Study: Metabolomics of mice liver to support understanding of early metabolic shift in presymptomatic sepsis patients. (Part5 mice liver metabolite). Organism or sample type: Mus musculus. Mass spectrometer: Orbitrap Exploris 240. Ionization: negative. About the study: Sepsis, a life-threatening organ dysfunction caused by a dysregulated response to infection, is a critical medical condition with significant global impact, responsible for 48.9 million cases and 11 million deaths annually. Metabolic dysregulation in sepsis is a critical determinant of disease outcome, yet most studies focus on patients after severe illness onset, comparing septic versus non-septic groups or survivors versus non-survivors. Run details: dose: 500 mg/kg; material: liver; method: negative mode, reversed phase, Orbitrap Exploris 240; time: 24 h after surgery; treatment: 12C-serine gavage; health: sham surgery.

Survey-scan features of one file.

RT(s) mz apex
251 392.945 4.8e4
251 254.952 4.5e4
251 273.014 4.4e4
251 266.978 4.2e4
251 741.804 3.7e4
251 265.989 3.6e4
251 538.875 3.6e4
251 320.864 3.3e4
251 284.025 3.3e4
251 421.948 3.2e4
251 342.997 1.7e5
251 143.935 1.5e5
251 264.981 1.4e5
251 303.913 1.4e5
251 248.904 1.4e5
251 596.882 9.4e4
251 389.003 8.7e4
251 231.020 8.2e4
251 433.948 7.8e4
251 213.918 6.0e4
251 146.931 5.6e4
251 406.104 5.4e4
251 332.969 5.2e4
251 203.889 4.8e4
251 156.895 4.4e4
251 287.987 4.3e4
251 114.918 3.8e4
251 292.000 3.6e4
251 220.991 3.3e4
252 511.793 1.8e5
252 223.902 1.5e5
252 133.907 1.4e5
252 465.787 1.4e5
252 162.893 6.6e4
252 164.895 4.3e4
252 150.876 4.2e4
252 210.884 3.9e4
252 212.882 3.3e4
252 469.781 3.0e4
252 88.933 3.0e4
252 305.870 3.0e4
253 91.912 1.1e5
253 498.785 6.0e4
253 160.893 5.3e4
253 159.894 4.2e4
253 263.866 4.0e4
253 657.717 3.5e4
253 181.907 3.1e4
254 293.885 1.3e5
254 102.934 7.2e4
254 157.872 1.4e5
255 217.119 6.8e4
255 361.963 5.6e4
255 371.992 4.7e4
255 363.960 3.4e4
256 234.928 7.6e4
256 283.104 4.7e4
256 274.974 6.6e4
256 279.954 6.3e4
256 380.886 5.2e4
256 264.944 4.9e4
256 234.956 4.7e4
257 232.930 1.2e5
257 130.051 5.2e4
257 255.936 4.1e4
258 241.884 3.0e4
259 117.019 6.3e4
259 286.189 5.1e4
260 246.965 3.8e4
261 157.872 1.6e5
261 453.786 7.3e4
261 178.880 3.5e4
262 238.875 1.7e5
262 137.036 5.8e4
263 253.965 4.1e4
264 180.067 1.7e5
264 217.119 1.6e5
264 325.997 1.0e5
264 350.937 9.3e4
264 360.966 7.7e4
264 352.934 6.6e4
264 370.994 4.3e4
264 342.905 4.2e4
264 340.908 4.2e4
264 425.922 3.5e4
266 286.189 1.2e5
266 295.030 5.2e4
267 205.065 4.2e4
267 657.717 3.1e4
268 116.929 1.7e5
268 219.081 4.9e4
268 136.863 1.3e5
268 283.104 1.0e5
268 361.963 9.9e4
268 371.991 6.1e4
268 210.884 4.7e4
268 212.882 3.7e4
270 188.941 8.7e4
271 664.057 1.7e5
271 232.931 1.1e5
